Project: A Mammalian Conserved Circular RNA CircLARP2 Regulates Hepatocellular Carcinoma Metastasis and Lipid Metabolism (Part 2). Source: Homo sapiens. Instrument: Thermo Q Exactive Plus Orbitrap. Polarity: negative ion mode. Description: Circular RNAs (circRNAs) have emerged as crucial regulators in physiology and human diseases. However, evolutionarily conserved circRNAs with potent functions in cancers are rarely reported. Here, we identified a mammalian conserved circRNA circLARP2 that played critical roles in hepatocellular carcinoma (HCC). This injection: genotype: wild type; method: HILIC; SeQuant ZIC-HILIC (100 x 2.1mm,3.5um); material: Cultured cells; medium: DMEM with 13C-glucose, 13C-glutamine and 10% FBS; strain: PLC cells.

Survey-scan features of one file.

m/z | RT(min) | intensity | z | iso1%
158.978 | 0.53 | 3.4e6 | 1 | 2
174.956 | 0.54 | 2.1e6 | 1 | 3
170.833 | 0.54 | 1.9e6 | 1 | 6
168.836 | 0.54 | 1.2e6 | - | -
232.764 | 0.55 | 2.8e6 | - | -
234.761 | 0.55 | 1.8e6 | - | -
134.865 | 0.55 | 5.8e6 | - | -
230.766 | 0.55 | 1.5e6 | - | -
226.966 | 0.55 | 1.2e6 | 1 | 11
132.868 | 0.56 | 6.8e6 | - | -
136.863 | 0.56 | 1.9e6 | - | -
394.890 | 0.56 | 5.2e6 | 1 | 7
326.903 | 0.56 | 2.7e6 | 1 | 7
258.916 | 0.56 | 1.6e6 | - | -
462.878 | 0.56 | 1.2e6 | - | -
139.897 | 0.56 | 1.2e6 | - | -
520.910 | 0.57 | 6.9e7 | 1 | 10
588.897 | 0.57 | 6.6e7 | 1 | 10
656.885 | 0.57 | 4.0e7 | 1 | 11
724.873 | 0.57 | 3.2e7 | 1 | 14
792.860 | 0.57 | 2.5e7 | 1 | 14
860.848 | 0.57 | 1.7e7 | 1 | 16
928.835 | 0.57 | 1.2e7 | 1 | 21
826.854 | 0.57 | 8.5e6 | 1 | 16
996.823 | 0.57 | 6.7e6 | 1 | 20
894.841 | 0.57 | 6.6e6 | 1 | 20
758.866 | 0.57 | 6.5e6 | 1 | 14
800.847 | 0.57 | 5.4e6 | 1 | 19
962.829 | 0.57 | 4.7e6 | 1 | 22
827.356 | 0.57 | 2.3e6 | 2 | 60
793.362 | 0.57 | 2.2e6 | 2 | 154
895.343 | 0.57 | 2.1e6 | 2 | 62
690.878 | 0.57 | 2.1e6 | - | -
971.317 | 0.57 | 1.8e6 | 1 | 41
759.368 | 0.57 | 1.7e6 | 2 | 56
929.337 | 0.57 | 1.6e6 | 2 | 158
248.960 | 0.58 | 1.2e8 | 1 | 5
316.948 | 0.58 | 1.2e8 | 1 | 6
112.985 | 0.58 | 9.8e7 | 1 | 2
452.923 | 0.58 | 7.9e7 | 1 | 8
384.935 | 0.58 | 7.5e7 | 1 | 7
180.973 | 0.58 | 3.8e7 | 1 | 3
604.871 | 0.58 | 1.6e7 | 1 | 10
536.884 | 0.58 | 1.5e7 | 1 | 9
672.859 | 0.58 | 1.3e7 | 1 | 11
740.847 | 0.58 | 1.2e7 | 1 | 15
468.896 | 0.58 | 1.2e7 | 1 | 7
808.834 | 0.58 | 1.0e7 | 1 | 17
876.822 | 0.58 | 7.9e6 | 1 | 16
400.909 | 0.58 | 7.1e6 | 1 | 8
902.828 | 0.58 | 6.9e6 | 1 | 21
834.841 | 0.58 | 6.5e6 | 1 | 19
868.835 | 0.58 | 6.1e6 | 1 | 24
944.809 | 0.58 | 5.5e6 | 1 | 25
332.922 | 0.58 | 5.2e6 | 1 | 8
936.822 | 0.58 | 5.2e6 | 1 | 24
766.853 | 0.58 | 4.9e6 | 1 | 23
970.816 | 0.58 | 4.6e6 | 1 | 17
732.860 | 0.58 | 3.6e6 | 1 | 22
978.803 | 0.58 | 3.0e6 | 1 | 23
842.828 | 0.58 | 2.8e6 | 1 | 22
910.815 | 0.58 | 2.7e6 | 1 | 39
861.349 | 0.58 | 2.7e6 | 2 | 103
903.330 | 0.58 | 2.4e6 | 2 | 62
801.349 | 0.58 | 2.0e6 | 2 | 52
688.833 | 0.58 | 1.9e6 | - | -
835.343 | 0.58 | 1.9e6 | 2 | 65
937.324 | 0.58 | 1.8e6 | 2 | 70
869.337 | 0.58 | 1.7e6 | 2 | 88
756.820 | 0.58 | 1.6e6 | 1 | 14
963.330 | 0.58 | 1.6e6 | 2 | 65
767.355 | 0.58 | 1.5e6 | 2 | 74
911.318 | 0.58 | 1.2e6 | 2 | 85
264.934 | 0.58 | 2.4e6 | - | -
620.845 | 0.58 | 2.0e6 | - | -
824.808 | 0.58 | 1.5e6 | - | -
774.840 | 0.58 | 1.5e6 | - | -
552.858 | 0.58 | 1.4e6 | - | -
892.796 | 0.58 | 1.3e6 | - | -
698.866 | 0.58 | 1.2e6 | - | -
521.995 | 0.59 | 1.5e6 | - | -
850.817 | 0.59 | 1.2e6 | 1 | 30
306.919 | 0.59 | 8.4e6 | - | -
238.932 | 0.59 | 8.1e6 | - | -
241.032 | 0.59 | 5.9e6 | - | -
442.894 | 0.59 | 4.6e6 | - | -
510.881 | 0.59 | 4.5e6 | - | -
578.869 | 0.59 | 3.8e6 | - | -
309.019 | 0.59 | 3.7e6 | - | -
646.856 | 0.59 | 2.7e6 | - | -
240.929 | 0.59 | 2.3e6 | - | -
218.066 | 0.59 | 2.1e6 | - | -
228.064 | 0.59 | 2.1e6 | - | -
714.843 | 0.59 | 2.0e6 | - | -
580.866 | 0.59 | 1.8e6 | - | -
386.021 | 0.59 | 1.7e6 | - | -
782.830 | 0.59 | 1.7e6 | 1 | 16
444.891 | 0.59 | 1.5e6 | - | -
512.878 | 0.59 | 1.4e6 | - | -
662.831 | 0.59 | 1.4e6 | - | -
